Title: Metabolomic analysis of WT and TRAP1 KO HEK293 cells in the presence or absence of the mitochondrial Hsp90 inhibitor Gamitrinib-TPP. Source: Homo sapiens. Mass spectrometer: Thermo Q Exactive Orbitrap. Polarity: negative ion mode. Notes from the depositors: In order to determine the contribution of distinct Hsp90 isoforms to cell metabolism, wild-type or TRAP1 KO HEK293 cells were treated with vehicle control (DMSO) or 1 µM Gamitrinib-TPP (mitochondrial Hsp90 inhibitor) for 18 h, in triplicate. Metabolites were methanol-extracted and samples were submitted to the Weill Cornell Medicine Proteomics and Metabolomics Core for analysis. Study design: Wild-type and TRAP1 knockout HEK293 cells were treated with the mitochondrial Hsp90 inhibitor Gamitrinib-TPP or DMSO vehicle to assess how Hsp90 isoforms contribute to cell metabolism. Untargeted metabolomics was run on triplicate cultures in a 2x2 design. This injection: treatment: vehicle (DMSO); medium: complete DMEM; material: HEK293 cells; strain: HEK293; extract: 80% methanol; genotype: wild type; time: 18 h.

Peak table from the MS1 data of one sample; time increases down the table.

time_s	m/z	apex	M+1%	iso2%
811	394.931	1.5e5	-	-
811	150.002	7.3e4	-	-
811	701.952	4.1e4	-	-
811	169.051	3.5e4	-	-
811	218.941	3.1e4	-	-
812	210.008	2.1e5	-	-
812	319.044	1.3e5	-	-
812	235.992	1.3e5	-	-
812	313.969	1.0e5	-	-
812	326.935	9.7e4	-	-
812	535.038	7.5e4	-	-
812	587.033	6.7e4	-	-
812	361.453	6.3e4	-	-
812	685.016	5.1e4	-	-
812	140.994	3.4e4	-	-
814	246.968	1.4e5	-	-
814	182.997	1.4e5	-	-
814	392.943	8.3e4	-	-
814	324.946	5.4e4	-	-
814	536.069	5.1e4	-	-
814	167.046	3.4e4	-	-
814	128.072	2.9e4	-	-
815	357.000	4.1e5	-	-
815	745.911	7.4e4	-	-
815	362.051	4.9e4	-	-
815	546.503	4.6e4	-	-
815	577.455	4.0e4	-	-
815	392.904	3.5e4	-	-
815	524.962	3.2e4	-	-
815	136.007	3.0e4	-	-
816	312.464	4.8e5	30	-
816	603.969	3.6e5	16	-
816	294.484	3.3e5	18	-
816	516.973	2.8e5	44	-
816	565.959	1.7e5	22	-
816	723.926	1.3e5	21	-
816	174.993	1.0e5	-	-
816	313.463	1.0e5	-	-
816	626.940	9.1e4	61	-
816	643.031	8.3e4	-	-
816	314.056	6.5e4	-	-
816	202.026	6.2e4	-	-
816	284.979	6.2e4	-	-
816	350.458	6.0e4	-	-
816	528.461	5.3e4	-	-
816	734.918	3.4e4	-	-
816	378.982	3.2e4	-	-
816	260.860	3.2e4	-	-
816	156.013	2.8e4	-	-
817	311.470	4.9e5	26	-
817	252.491	4.9e5	-	-
817	281.464	2.4e5	23	-
817	301.475	1.6e5	-	-
817	609.967	1.3e5	-	-
817	165.019	1.3e5	-	-
817	282.462	1.3e5	-	-
817	416.967	1.3e5	-	-
817	583.969	1.2e5	-	-
817	96.973	7.6e4	-	-
817	203.023	6.8e4	-	-
817	311.169	6.3e4	-	-
817	252.993	6.3e4	-	-
817	641.922	6.2e4	-	-
817	126.500	4.8e4	-	-
817	543.945	4.4e4	-	-
817	316.026	4.2e4	-	-
817	205.072	4.1e4	-	-
817	436.803	3.7e4	-	-
817	663.903	3.5e4	-	-
817	346.056	3.3e4	-	-
817	139.999	3.1e4	-	-
817	476.933	2.9e4	-	-
819	527.972	4.4e5	12	-
819	272.924	1.8e5	-	-
819	256.910	1.3e5	-	-
819	170.997	9.8e4	-	-
819	147.020	8.8e4	-	-
819	286.478	8.0e4	-	-
819	264.976	7.7e4	-	-
819	225.985	5.5e4	-	-
819	674.937	5.2e4	-	-
819	163.025	5.0e4	-	-
819	146.010	4.9e4	-	-
819	566.465	4.9e4	74	-
819	119.025	4.4e4	-	-
819	244.002	4.3e4	-	-
819	372.443	3.8e4	-	-
819	131.986	3.8e4	-	-
819	349.055	3.7e4	-	-
819	119.039	3.5e4	-	-
819	82.030	3.4e4	-	-
819	173.046	3.4e4	-	-
820	647.924	1.2e5	38	-
820	576.955	8.8e4	-	-
820	636.937	6.4e4	51	-
820	645.928	6.3e4	-	-
820	470.835	5.0e4	-	-
820	320.453	4.6e4	-	-
820	587.944	4.2e4	-	-
820	412.857	3.9e4	-	-
820	271.931	3.6e4	-	-
821	332.891	2.3e5	-	-
821	296.870	1.7e5	-	-
821	135.045	1.5e5	-	-
821	316.877	1.3e5	-	-
821	256.918	7.6e4	-	-
821	337.000	6.3e4	-	-
821	454.814	4.7e4	-	-
821	168.030	4.2e4	-	-
821	452.824	4.0e4	-	-
821	610.969	3.2e4	-	-
821	472.823	3.2e4	-	-
822	374.847	3.9e5	16	11
822	480.973	2.7e5	16	-
822	255.913	1.9e5	-	-
822	315.880	1.8e5	-	-
822	274.873	1.1e5	-	-
822	410.868	1.0e5	-	-
822	350.901	9.6e4	-	-
822	358.887	7.5e4	-	-
822	558.952	6.2e4	-	-
822	139.938	4.3e4	-	-
822	685.929	3.8e4	-	-
822	436.865	3.2e4	-	-
822	438.854	3.2e4	-	-
822	767.892	3.1e4	-	-
824	236.903	4.6e5	-	-
824	392.858	2.3e5	17	-
824	500.973	1.3e5	-	-
824	542.929	8.0e4	-	-
824	338.887	5.1e4	-	-
825	308.979	8.3e4	-	-
825	280.910	6.9e4	-	-
825	549.954	6.0e4	-	-
825	669.917	4.1e4	-	-
826	156.936	4.7e4	-	-
826	522.954	3.0e4	-	-
826	238.982	2.7e4	-	-
827	167.997	1.3e5	-	-
827	434.814	9.2e4	-	-
827	199.947	3.0e4	-	-
829	275.089	1.8e5	-	-
829	272.020	6.2e4	-	-
829	486.857	5.5e4	-	-
829	427.889	4.5e4	-	-
829	410.958	4.2e4	-	-
829	424.978	3.8e4	-	-
829	391.869	3.8e4	-	-
829	154.982	3.5e4	-	-
829	164.952	3.1e4	-	-
829	450.837	3.0e4	-	-
829	175.026	2.9e4	-	-
829	198.992	2.9e4	-	-
830	332.980	3.5e5	-	-
830	273.013	2.4e5	-	-
830	176.944	1.8e5	-	-
830	314.970	1.1e5	-	-
830	742.079	1.0e5	-	-
830	278.921	7.4e4	-	-
830	282.958	6.8e4	-	-
830	176.020	6.5e4	-	-
830	260.910	6.2e4	-	-
830	456.847	5.4e4	-	-
830	351.080	4.8e4	-	-
830	352.862	4.1e4	-	-
830	316.885	3.9e4	-	-
830	454.839	3.7e4	-	-
830	339.200	3.5e4	-	-
830	135.020	3.2e4	-	-
830	412.946	3.1e4	-	-
830	154.997	3.0e4	-	-
831	175.947	2.8e5	-	-
831	276.895	8.4e4	-	-
831	162.956	7.9e4	-	-
831	158.010	7.2e4	-	-
831	296.959	4.5e4	-	-
831	358.870	4.0e4	-	-
831	468.846	3.5e4	-	-
831	320.914	3.3e4	-	-
833	356.899	7.5e4	-	-
833	396.854	7.4e4	-	-
833	136.965	6.8e4	-	-
833	248.974	3.3e4	-	-
833	238.911	3.1e4	-	-
833	294.995	2.8e4	-	-
833	288.084	2.7e4	-	-
834	390.869	1.8e5	-	-
834	426.890	1.8e5	-	-
834	294.881	1.1e5	-	-
834	269.942	1.0e5	-	-
834	236.911	8.5e4	-	-
834	176.951	8.3e4	-	-
834	356.862	6.3e4	-	-
834	176.033	5.5e4	-	-
834	261.073	4.1e4	-	-
834	236.918	3.5e4	-	-
834	380.935	3.4e4	-	-
834	380.869	3.0e4	-	-
835	348.912	4.2e5	16	11
835	253.924	2.7e5	21	-
835	408.879	2.2e5	20	-
835	254.921	1.8e5	-	-
835	95.976	1.6e5	-	-
835	313.891	1.4e5	-	-
835	270.935	1.3e5	-	-
835	372.858	7.9e4	-	-
835	342.929	5.9e4	-	-
835	504.868	5.2e4	-	-
835	361.030	3.5e4	-	-
835	347.919	3.4e4	-	-
835	184.938	2.9e4	-	-
837	235.914	1.2e5	-	-
837	336.899	4.7e4	-	-
837	89.027	2.7e4	-	-
838	429.944	4.7e4	-	-
839	307.080	3.5e4	-	-
839	404.053	3.0e4	-	-
840	369.977	1.4e5	-	-
840	427.955	4.4e4	-	-
840	158.989	3.2e4	-	-
840	385.975	2.9e4	-	-
842	402.011	3.7e5	12	-
842	349.978	1.1e5	-	-
842	220.887	3.5e4	-	-
842	152.047	3.2e4	-	-
842	119.039	2.9e4	-	-
843	338.067	3.6e5	11	-
843	158.082	1.6e5	-	-
843	228.052	1.6e5	-	-
843	202.072	1.6e5	-	-
843	184.975	5.6e4	-	-
843	307.151	4.8e4	-	-
843	807.114	4.1e4	-	-
843	167.046	3.1e4	-	-
843	194.022	3.0e4	-	-
844	146.046	3.6e5	-	-
844	649.107	7.7e4	-	-
844	851.081	4.1e4	-	-
844	195.992	3.9e4	-	-
844	747.086	3.5e4	-	-
844	304.061	3.5e4	-	-
844	194.989	3.5e4	-	-
844	152.789	3.3e4	-	-
844	129.970	3.1e4	-	-
844	160.062	2.9e4	-	-
845	709.132	4.1e5	26	13
845	190.036	1.7e5	-	-
845	753.100	1.2e5	38	-
845	829.096	7.5e4	-	-
845	247.058	3.2e4	-	-
845	272.089	3.0e4	-	-
847	312.823	2.8e4	-	-
847	102.031	2.8e4	-	-
848	731.114	2.6e5	31	9
848	184.977	8.6e4	-	-
848	317.099	8.1e4	-	-
848	263.963	6.3e4	-	-
848	206.031	4.6e4	-	-
848	203.056	4.3e4	-	-
848	264.968	3.9e4	-	-
848	797.152	3.7e4	-	-
848	70.350	2.7e4	-	-
849	287.963	1.8e5	-	-
849	655.115	1.7e5	29	-
849	227.946	2.8e4	-	-
851	282.964	1.9e5	-	-
851	393.073	1.8e5	-	-
851	370.979	1.0e5	-	-
851	302.011	7.3e4	-	-
851	677.101	6.4e4	-	-
851	228.939	4.0e4	-	-
851	671.089	3.0e4	-	-
852	244.953	4.3e5	-	-
852	154.975	7.6e4	-	-
852	118.999	5.5e4	-	-
852	332.021	5.4e4	-	-
852	264.960	5.1e4	-	-
852	322.930	3.6e4	-	-
853	366.937	4.2e5	10	-
853	418.918	1.5e5	-	-
853	444.914	1.1e5	-	-
853	365.941	1.0e5	-	-
853	184.979	8.8e4	-	-
853	358.952	8.6e4	-	-
853	436.929	6.8e4	-	-
853	306.908	5.2e4	-	-
853	775.081	4.6e4	-	-
853	304.919	4.6e4	-	-
853	261.008	4.5e4	-	-
853	332.891	3.9e4	-	-
854	78.959	4.0e5	-	-
854	206.968	1.4e5	-	-
854	324.919	1.2e5	-	-
854	304.945	7.5e4	-	-
854	260.910	4.0e4	-	-
854	155.009	3.6e4	-	-
854	149.061	3.5e4	-	-
854	443.918	3.4e4	-	-
854	119.039	3.0e4	-	-
854	402.921	2.8e4	-	-
856	236.024	4.7e5	10	-
856	626.131	5.4e4	-	-
856	227.941	4.9e4	-	-
856	538.110	3.9e4	-	-
856	554.126	3.1e4	-	-
856	402.896	2.7e4	-	-
857	326.927	6.0e4	-	-
857	149.009	5.4e4	-	-
857	276.950	3.4e4	-	-
858	219.563	1.6e5	25	-
858	138.980	4.5e4	-	-
858	265.148	4.0e4	-	-
858	165.041	3.7e4	-	-
858	131.046	3.2e4	-	-
858	409.879	3.1e4	-	-
858	139.999	2.9e4	-	-
860	209.030	5.0e4	-	-
860	347.919	3.0e4	-	-
861	380.869	3.7e4	-	-
861	502.984	3.6e4	-	-
861	170.082	3.0e4	-	-
861	303.060	2.7e4	-	-
862	443.017	3.1e5	17	17
862	137.941	1.9e5	-	-
862	588.078	9.4e4	-	-
862	400.067	7.1e4	-	-
862	539.005	4.9e4	-	-
862	364.961	4.7e4	-	-
862	434.865	3.8e4	-	-
862	339.200	3.5e4	-	-
862	139.938	3.3e4	-	-
864	135.945	4.8e5	-	-
864	461.028	3.2e5	17	-
864	260.976	2.3e5	-	-
864	336.888	1.9e5	-	-
864	607.178	1.9e5	31	-
864	325.065	1.5e5	-	-
864	232.925	1.3e5	-	-
864	136.008	7.2e4	-	-
864	162.956	6.4e4	-	-
864	310.902	6.1e4	-	-
864	238.911	4.4e4	-	-
864	75.773	3.8e4	-	-
864	370.869	3.5e4	-	-
864	408.892	3.5e4	-	-
864	141.013	3.3e4	-	-
864	465.983	3.3e4	-	-
864	479.038	3.2e4	-	-
864	158.989	2.9e4	-	-
864	164.952	2.8e4	-	-
864	318.094	2.7e4	-	-
865	298.932	1.7e5	-	-
865	358.870	4.4e4	-	-
865	352.861	3.1e4	-	-
865	372.883	3.1e4	-	-
865	521.020	2.8e4	-	-
866	423.043	7.0e4	-	-
866	396.854	6.3e4	-	-
866	217.980	5.7e4	-	-
866	294.906	4.9e4	-	-
866	200.955	3.2e4	-	-
866	238.981	2.9e4	-	-
866	149.061	2.7e4	-	-
867	208.935	2.3e5	-	-
867	276.895	9.3e4	-	-
867	380.935	4.1e4	-	-
867	316.888	3.8e4	-	-
867	246.981	3.8e4	-	-
867	480.829	3.1e4	-	-
867	305.023	3.0e4	-	-
867	292.946	3.0e4	-	-
867	334.928	2.9e4	-	-
869	282.958	9.8e4	-	-
869	210.932	9.6e4	-	-
869	272.884	9.3e4	-	-
869	336.899	9.2e4	-	-
869	456.847	4.6e4	-	-
869	320.914	4.3e4	-	-
869	338.888	3.6e4	-	-
869	381.032	2.8e4	-	-
869	262.070	2.8e4	-	-
870	283.055	5.5e4	-	-
870	243.062	4.6e4	-	-
870	184.938	3.2e4	-	-
870	359.050	3.0e4	-	-
871	289.068	1.5e5	-	-
871	340.931	6.6e4	-	-
871	256.950	4.9e4	-	-
871	170.977	3.9e4	-	-
871	278.932	2.9e4	-	-
871	174.962	2.8e4	-	-
873	262.954	2.0e5	-	-
873	271.057	4.0e4	-	-
873	276.932	2.7e4	-	-
874	229.047	3.2e5	-	-
874	471.066	2.2e5	-	-
875	401.051	4.5e5	11	-
875	359.041	6.4e4	-	-
875	366.927	5.2e4	-	-
877	322.930	3.4e5	10	-
